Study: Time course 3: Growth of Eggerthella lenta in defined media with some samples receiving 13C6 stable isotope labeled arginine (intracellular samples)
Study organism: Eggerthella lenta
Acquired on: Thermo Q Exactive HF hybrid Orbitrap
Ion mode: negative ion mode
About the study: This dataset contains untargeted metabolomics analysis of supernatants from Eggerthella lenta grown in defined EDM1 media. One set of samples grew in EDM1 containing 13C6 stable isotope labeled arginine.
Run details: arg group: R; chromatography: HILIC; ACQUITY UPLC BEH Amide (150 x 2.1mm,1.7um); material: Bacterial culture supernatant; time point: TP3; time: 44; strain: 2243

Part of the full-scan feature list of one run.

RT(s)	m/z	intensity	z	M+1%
124	366.858	8.3e4	1	23
124	224.827	8.2e4	-	-
124	269.907	7.3e4	-	-
124	209.919	6.7e4	-	-
124	60.975	6.4e4	-	-
124	311.857	6.3e4	-	-
124	251.846	6.3e4	-	-
124	180.919	6.2e4	-	-
124	134.895	5.9e4	-	-
124	273.884	5.7e4	-	-
124	232.859	5.4e4	-	-
124	61.990	5.3e4	-	-
124	63.993	5.2e4	-	-
124	286.897	4.9e4	-	-
124	60.976	4.8e4	-	-
124	265.912	4.8e4	-	-
124	370.840	4.5e4	-	-
124	324.846	4.3e4	-	-
124	294.897	4.2e4	-	-
124	162.940	4.2e4	-	-
124	234.856	4.2e4	-	-
124	246.864	3.7e4	-	-
124	186.906	3.5e4	-	-
124	372.840	3.5e4	-	-
124	288.912	3.3e4	-	-
124	231.943	3.0e4	-	-
124	61.474	2.6e4	-	-
124	183.898	2.4e4	-	-
124	263.920	2.2e4	-	-
124	124.984	2.2e4	-	-
124	253.843	1.9e4	-	-
124	233.879	1.8e4	-	-
124	286.835	1.7e4	-	-
124	165.909	1.7e4	-	-
124	207.051	1.7e4	-	-
124	136.892	1.6e4	-	-
124	302.379	1.5e4	-	-
124	199.902	1.4e4	-	-
124	165.001	1.3e4	-	-
124	294.868	1.3e4	-	-
125	149.913	1.5e5	-	-
125	259.878	7.7e4	-	-
125	341.836	6.0e4	-	-
125	204.932	4.6e4	-	-
125	163.914	4.0e4	-	-
125	124.891	4.0e4	-	-
125	303.887	3.4e4	-	-
125	62.985	3.1e4	-	-
125	184.915	2.8e4	-	-
125	365.850	2.8e4	-	-
125	192.933	2.3e4	-	-
125	135.919	1.9e4	-	-
125	333.900	1.9e4	-	-
125	220.927	1.8e4	-	-
125	126.031	1.7e4	-	-
125	128.032	1.7e4	-	-
125	370.853	1.6e4	-	-
125	60.725	1.4e4	-	-
125	383.848	5.4e4	-	-
125	242.888	4.5e4	-	-
125	385.848	3.3e4	-	-
125	199.805	3.1e4	-	-
125	194.906	2.5e4	-	-
125	166.892	2.5e4	-	-
125	278.865	2.5e4	-	-
125	178.916	2.3e4	-	-
125	223.912	1.9e4	-	-
125	382.840	1.9e4	-	-
125	219.930	1.4e4	-	-
125	151.914	1.3e4	-	-
126	213.917	1.5e5	-	-
126	241.972	1.2e5	-	-
126	282.841	1.2e5	-	-
126	161.914	1.1e5	-	-
126	276.868	8.4e4	-	-
126	241.911	7.4e4	-	-
126	182.919	6.5e4	-	-
126	165.041	6.4e4	-	-
126	197.808	5.8e4	-	-
126	214.821	5.0e4	-	-
126	205.923	4.3e4	-	-
126	241.918	4.3e4	-	-
126	87.925	3.9e4	-	-
126	379.866	3.8e4	-	-
126	319.889	3.6e4	-	-
126	248.894	3.3e4	-	-
126	89.926	3.3e4	-	-
126	292.870	3.3e4	-	-
126	221.875	3.2e4	-	-
126	244.904	3.2e4	-	-
126	245.826	3.1e4	-	-
126	211.915	3.0e4	-	-
126	214.868	2.8e4	-	-
126	101.925	2.4e4	-	-
126	343.837	2.4e4	-	-
126	206.922	2.3e4	-	-
126	223.873	2.1e4	-	-
126	387.844	1.8e4	-	-
126	302.899	1.5e4	-	-
126	180.034	1.5e4	-	-
126	119.924	1.4e4	-	-
126	185.896	1.3e4	-	-
127	229.901	1.4e4	-	-
127	214.940	3.9e4	-	-
127	214.825	3.5e4	-	-
127	91.006	3.5e4	-	-
127	246.928	3.1e4	-	-
127	256.894	1.7e4	-	-
128	118.051	1.6e5	-	-
128	130.051	1.2e5	-	-
128	90.988	5.1e4	-	-
128	316.910	3.7e4	-	-
128	356.829	2.7e4	-	-
128	204.067	2.6e4	-	-
128	299.866	2.2e4	-	-
128	150.916	1.6e4	-	-
129	218.876	3.8e4	-	-
129	91.000	2.2e4	-	-
129	267.875	1.7e4	-	-
129	190.918	1.7e4	-	-
130	146.941	2.4e4	-	-
130	340.855	2.0e4	-	-
130	90.988	5.1e4	-	-
130	403.832	2.3e4	-	-
130	146.971	2.1e4	-	-
131	297.870	2.1e4	-	-
131	118.927	1.7e4	-	-
131	190.939	1.6e4	-	-
131	314.818	1.4e4	-	-
132	190.979	2.7e4	-	-
132	216.107	2.6e4	-	-
133	147.030	1.8e4	-	-
133	255.990	1.7e4	-	-
133	319.828	1.4e4	-	-
133	112.041	1.3e4	-	-
134	171.947	1.5e4	-	-
134	175.098	1.3e4	-	-
134	484.791	1.3e4	-	-
135	316.943	1.5e4	-	-
135	229.874	3.8e4	-	-
135	343.022	3.3e4	-	-
135	212.019	2.6e4	-	-
135	146.906	2.5e4	-	-
135	102.934	1.6e4	-	-
135	354.032	1.5e4	-	-
135	277.877	1.4e4	-	-
135	260.917	1.3e4	-	-
135	364.874	1.3e4	-	-
135	391.872	1.3e4	-	-
136	265.851	9.3e4	-	-
136	219.846	7.0e4	-	-
136	143.865	5.5e4	-	-
136	317.831	4.2e4	-	-
136	275.880	3.9e4	-	-
136	325.862	3.1e4	-	-
136	91.000	2.1e4	-	-
136	408.824	1.8e4	-	-
136	212.063	1.6e4	-	-
136	199.028	1.5e4	-	-
136	333.839	1.5e4	-	-
136	174.956	1.4e4	-	-
136	327.860	1.3e4	-	-
137	192.933	1.8e4	-	-
137	321.904	1.4e4	-	-
137	173.082	1.3e4	-	-
138	212.135	1.8e4	-	-
138	146.907	2.0e4	-	-
138	334.864	1.5e4	-	-
140	111.041	1.9e5	-	-
140	110.998	1.7e5	1	7
140	185.082	1.6e4	-	-
140	143.952	1.3e4	-	-
141	182.897	3.0e4	-	-
141	174.926	2.8e4	-	-
141	179.008	1.9e4	-	-
141	171.932	1.5e4	-	-
141	184.890	1.4e4	-	-
141	242.176	1.3e4	-	-
141	112.017	1.1e5	-	-
141	256.950	8.3e4	-	-
141	297.954	8.2e4	-	-
141	112.963	3.7e4	-	-
141	212.945	2.8e4	-	-
141	227.895	2.2e4	-	-
141	187.889	2.2e4	-	-
141	271.922	2.1e4	-	-
141	231.866	2.1e4	-	-
141	203.093	2.0e4	-	-
141	146.997	2.0e4	-	-
141	452.864	1.8e4	-	-
141	251.948	1.8e4	-	-
141	147.927	1.6e4	-	-
141	158.847	1.5e4	-	-
141	292.931	1.4e4	-	-
141	122.025	1.4e4	-	-
141	157.051	1.3e4	-	-
141	135.971	1.3e4	-	-
142	258.951	8.0e4	-	-
142	225.898	7.3e4	-	-
142	82.954	4.4e4	-	-
142	68.014	3.8e4	-	-
142	174.016	3.3e4	-	-
142	172.868	3.2e4	-	-
142	183.033	2.9e4	-	-
142	260.946	2.9e4	-	-
142	126.881	2.7e4	-	-
142	208.919	2.6e4	-	-
142	102.934	1.9e4	-	-
142	84.951	1.8e4	-	-
142	210.917	1.7e4	-	-
142	326.904	1.6e4	-	-
142	188.888	1.5e4	-	-
142	404.847	1.4e4	-	-
143	130.059	3.9e4	-	-
143	146.972	2.3e4	-	-
143	404.881	1.6e4	-	-
143	281.950	1.6e4	-	-
143	118.925	1.4e4	-	-
143	257.819	1.8e5	-	-
143	259.816	7.1e4	-	-
143	349.868	7.1e4	-	-
143	98.949	6.1e4	-	-
143	188.075	3.2e4	-	-
143	231.995	2.4e4	-	-
143	138.860	2.4e4	-	-
143	351.868	1.9e4	-	-
143	258.819	1.8e4	-	-
143	119.908	1.7e4	-	-
143	142.944	1.5e4	-	-
144	340.837	2.9e4	-	-
144	223.909	1.9e4	-	-
144	376.813	1.8e4	-	-
144	215.005	1.7e4	-	-
144	189.940	1.6e4	-	-
144	110.025	1.4e4	-	-
145	212.016	2.1e4	-	-
145	298.943	1.9e4	-	-
145	350.868	1.7e4	-	-
145	291.976	1.6e4	-	-
145	172.007	1.5e4	-	-
145	197.043	1.4e4	-	-
145	187.856	1.4e4	-	-
145	270.943	1.3e4	-	-
146	202.091	3.9e4	-	-
146	274.986	2.8e4	-	-
146	231.918	1.5e4	-	-
147	128.018	4.1e4	-	-
147	113.009	2.7e4	-	-
147	146.972	2.0e4	-	-
147	223.900	1.3e4	-	-
148	206.082	3.0e4	-	-
148	66.010	2.1e4	-	-
148	146.941	2.0e4	-	-
148	146.046	1.7e4	-	-
148	128.933	1.6e4	-	-
148	187.061	1.6e4	-	-
148	267.848	5.3e4	-	-
148	126.936	2.5e4	-	-
148	100.954	2.1e4	-	-
149	327.860	1.6e4	-	-
150	263.890	3.3e4	-	-
150	188.862	2.7e4	-	-
150	326.037	2.2e4	-	-
150	118.927	1.7e4	-	-
150	321.904	1.6e4	-	-
150	292.870	1.4e4	-	-
150	357.881	1.4e4	-	-
150	264.948	1.4e4	-	-
151	299.919	8.7e4	-	-
151	315.834	5.9e4	-	-
151	386.842	5.5e4	-	-
151	221.843	5.1e4	-	-
151	221.903	3.2e4	-	-
151	388.842	3.0e4	-	-
151	231.867	1.9e4	-	-
151	102.934	1.8e4	-	-
152	253.827	1.7e4	-	-
152	256.822	1.7e4	-	-
152	212.063	1.4e4	-	-
152	103.040	3.1e4	-	-
152	326.830	1.5e4	-	-
152	269.845	1.3e4	-	-
152	294.831	1.3e4	-	-
153	149.028	9.7e4	-	-
153	135.011	8.2e4	-	-
153	253.093	5.8e4	-	-
153	131.035	5.3e4	-	-
153	90.988	5.2e4	-	-
153	321.211	1.6e4	-	-
153	342.088	1.5e4	-	-
153	214.822	1.4e4	-	-
154	188.895	1.4e4	-	-
154	146.942	2.4e4	-	-
154	91.000	2.1e4	-	-
154	190.918	1.7e4	-	-
155	287.089	1.6e5	1	13
155	304.079	1.3e5	1	16
155	241.083	7.3e4	-	-
155	133.012	4.1e4	-	-
155	134.014	2.8e4	-	-
155	277.060	2.5e4	-	-
155	177.903	2.1e4	-	-
155	231.994	1.8e4	-	-
155	355.076	1.7e4	-	-
155	132.038	1.5e4	-	-
155	214.936	1.3e4	-	-
156	136.895	1.5e4	-	-
156	498.785	1.5e4	-	-
157	132.016	3.5e4	-	-
157	190.881	3.0e4	-	-
157	134.014	5.5e4	-	-
157	102.933	1.5e4	-	-
159	202.998	3.6e4	-	-
159	231.998	1.9e4	-	-
160	91.019	4.7e4	-	-
160	113.007	3.4e4	-	-
160	190.976	2.7e4	-	-
160	147.066	2.3e4	-	-
160	209.834	1.8e4	-	-
160	232.859	1.7e4	-	-
160	190.939	1.6e4	-	-
160	230.960	1.3e4	-	-
160	263.853	3.5e4	-	-
160	245.093	2.2e4	-	-
160	87.045	1.5e4	-	-
160	350.869	1.4e4	-	-
161	112.963	3.7e4	-	-
161	112.981	1.7e4	-	-
161	192.933	1.6e4	-	-
161	136.895	1.4e4	-	-
162	155.002	1.9e5	-	-
162	140.986	5.0e4	-	-
162	115.015	4.2e4	-	-
162	163.006	1.8e4	-	-
162	174.964	1.5e4	-	-
162	184.993	1.4e4	-	-
163	118.051	1.3e5	-	-
163	145.031	4.6e4	-	-
163	191.073	2.9e4	-	-
163	190.979	2.1e4	-	-
163	61.997	4.9e4	-	-
163	117.000	4.0e4	-	-
163	233.046	3.9e4	-	-
163	205.051	3.6e4	-	-
163	161.043	3.6e4	-	-
163	189.038	2.8e4	-	-
163	204.054	2.6e4	-	-
163	160.047	2.2e4	-	-
163	201.983	2.1e4	-	-
163	232.049	2.1e4	-	-
163	61.990	1.6e4	-	-
163	150.002	1.4e4	-	-
164	384.845	1.3e4	-	-
166	219.010	3.3e4	-	-
166	168.013	2.6e4	-	-
166	91.009	1.8e4	-	-
166	193.927	1.4e4	-	-
167	233.009	2.2e4	-	-
167	151.020	2.1e4	-	-
167	273.002	1.5e4	-	-
168	203.021	1.7e5	-	-
168	111.020	1.6e5	-	-
168	61.010	1.0e5	-	-
168	179.015	7.1e4	-	-
168	178.018	5.2e4	-	-
168	107.013	4.1e4	-	-
168	131.014	3.3e4	-	-
168	218.013	3.1e4	-	-
168	130.017	3.0e4	-	-
168	157.016	2.3e4	-	-
168	150.023	2.0e4	-	-
168	167.017	1.6e4	-	-
168	137.991	1.5e4	-	-
168	231.880	1.4e4	-	-
168	140.994	1.3e4	-	-
168	132.016	1.8e5	-	-
168	159.009	1.2e5	-	-
168	249.021	1.2e5	-	-
168	134.014	1.2e5	-	-
168	248.025	1.2e5	-	-
168	88.009	9.8e4	-	-
168	151.023	9.6e4	-	-
168	158.012	8.4e4	-	-
168	196.008	5.5e4	-	-
168	220.030	5.4e4	-	-
168	221.026	5.2e4	-	-
168	176.023	4.9e4	-	-
168	138.988	4.8e4	-	-
168	150.026	4.1e4	-	-
168	174.060	4.1e4	-	-
168	247.005	3.9e4	-	-
168	174.024	3.4e4	-	-
168	202.019	3.3e4	-	-
168	161.007	3.3e4	-	-
168	238.913	3.0e4	-	-
168	203.016	3.0e4	-	-
168	195.011	2.6e4	-	-
168	222.026	2.0e4	-	-
168	219.033	2.0e4	-	-
168	195.027	1.9e4	-	-
